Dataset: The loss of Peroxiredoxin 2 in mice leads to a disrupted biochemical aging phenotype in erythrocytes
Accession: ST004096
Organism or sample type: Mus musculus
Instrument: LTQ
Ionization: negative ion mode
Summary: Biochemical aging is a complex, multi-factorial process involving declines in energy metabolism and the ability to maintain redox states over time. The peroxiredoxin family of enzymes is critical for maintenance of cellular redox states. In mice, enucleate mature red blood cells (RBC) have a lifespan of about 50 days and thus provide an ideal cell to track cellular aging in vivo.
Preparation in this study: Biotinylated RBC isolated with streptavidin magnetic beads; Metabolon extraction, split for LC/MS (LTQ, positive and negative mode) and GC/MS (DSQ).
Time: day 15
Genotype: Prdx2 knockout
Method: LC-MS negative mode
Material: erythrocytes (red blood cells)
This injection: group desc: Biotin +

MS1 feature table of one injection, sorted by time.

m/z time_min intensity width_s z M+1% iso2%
350.7 3.10 2.9e3 4 - - -
473.9 3.10 1.5e3 3 - - -
337.6 3.12 1.4e3 7 - - -
431.4 3.12 1.4e3 3 - - -
775.8 3.13 2.7e3 2 - - -
260.1 3.13 1.7e3 3 - - -
345.9 3.13 1.5e3 2 - - -
486.0 3.13 1.1e4 2 - - -
305.6 3.13 1.1e4 2 - - -
289.8 3.13 7.9e3 2 1 30 -
325.8 3.13 6.3e3 4 - - -
507.0 3.13 5.5e3 2 1 20 -
327.9 3.13 5.1e3 4 - - -
511.0 3.13 4.3e3 2 1 45 -
302.4 3.13 4.1e3 2 - - -
289.0 3.13 2.5e3 3 - - -
306.9 3.13 1.5e3 4 - - -
791.7 3.13 1.4e3 2 - - -
303.5 3.14 8.4e3 3 - - -
287.7 3.14 7.2e3 3 - - -
509.0 3.14 7.0e3 3 1 32 -
647.4 3.14 6.6e3 2 1 50 -
316.7 3.14 4.2e3 2 - - -
327.0 3.14 3.7e3 3 - - -
304.6 3.14 3.5e3 3 - - -
773.7 3.14 2.1e3 3 1 54 -
401.0 3.14 1.5e3 11 - - -
342.9 3.14 1.5e3 14 - - -
385.2 3.15 4.3e3 2 - - -
339.5 3.15 2.5e3 8 - - -
192.2 3.15 2.4e3 3 - - -
341.8 3.15 1.4e3 5 - - -
409.7 3.16 1.8e3 3 - - -
411.7 3.16 1.8e3 5 - - -
328.8 3.18 3.9e3 14 - - -
308.7 3.18 1.4e3 3 - - -
462.2 3.19 1.2e4 2 1 25 17
204.2 3.19 1.5e3 9 - - -
325.3 3.19 1.5e3 8 - - -
494.2 3.19 1.5e3 5 - - -
267.0 3.20 2.7e3 4 - - -
314.3 3.20 1.5e3 5 - - -
364.2 3.21 2.9e3 8 - - -
358.0 3.22 1.5e3 5 - - -
294.2 3.22 1.4e3 3 - - -
691.5 3.23 4.3e3 1 1 46 -
504.2 3.23 2.5e3 3 - - -
266.7 3.23 2.4e3 11 - - -
474.4 3.23 1.5e3 3 - - -
558.9 3.23 1.4e3 7 - - -
196.1 3.25 2.9e3 8 - - -
492.1 3.25 2.4e3 9 - - -
326.3 3.25 2.2e3 5 - - -
156.3 3.25 2.0e3 6 - - -
197.1 3.25 7.3e3 3 - - -
290.8 3.25 2.3e3 2 - - -
331.4 3.25 1.9e3 6 - - -
344.8 3.25 1.4e3 5 - - -
216.4 3.26 2.3e3 2 - - -
329.4 3.26 2.2e3 7 - - -
372.1 3.26 1.8e3 7 - - -
456.6 3.26 1.6e3 5 - - -
122.3 3.27 1.3e4 11 - - -
202.3 3.27 4.7e3 3 - - -
417.2 3.27 1.5e3 10 - - -
442.3 3.27 1.5e3 11 - - -
250.3 3.28 2.5e3 6 - - -
301.1 3.28 2.5e3 4 - - -
339.2 3.28 2.2e3 4 - - -
539.9 3.28 1.4e3 4 - - -
240.1 3.29 1.1e4 2 - - -
372.8 3.29 4.5e3 9 - - -
251.0 3.29 4.0e3 4 - - -
409.0 3.29 1.4e3 2 - - -
493.0 3.29 1.4e3 9 - - -
286.9 3.29 1.7e3 4 - - -
367.4 3.30 1.4e3 5 - - -
245.0 3.31 6.1e3 2 - - -
526.2 3.31 2.1e3 4 - - -
302.8 3.31 1.6e3 3 - - -
106.4 3.32 1.3e4 7 - - -
735.4 3.32 4.3e3 2 1 33 11
362.1 3.32 1.4e3 4 - - -
333.6 3.32 2.4e3 5 - - -
304.5 3.32 1.5e3 2 - - -
361.1 3.32 1.4e3 3 - - -
266.4 3.33 2.4e3 5 - - -
338.7 3.33 2.0e3 7 - - -
418.5 3.33 1.9e3 7 - - -
340.8 3.33 1.5e3 9 - - -
480.1 3.33 1.4e3 5 - - -
372.7 3.34 2.5e3 3 - - -
267.3 3.34 2.4e3 8 - - -
371.0 3.34 2.1e3 3 - - -
208.1 3.35 7.7e3 2 - - -
330.8 3.35 3.9e3 4 1 34 -
356.9 3.35 2.3e3 7 - - -
326.7 3.35 1.8e3 1 - - -
330.4 3.35 3.0e3 11 - - -
363.6 3.35 2.9e3 4 - - -
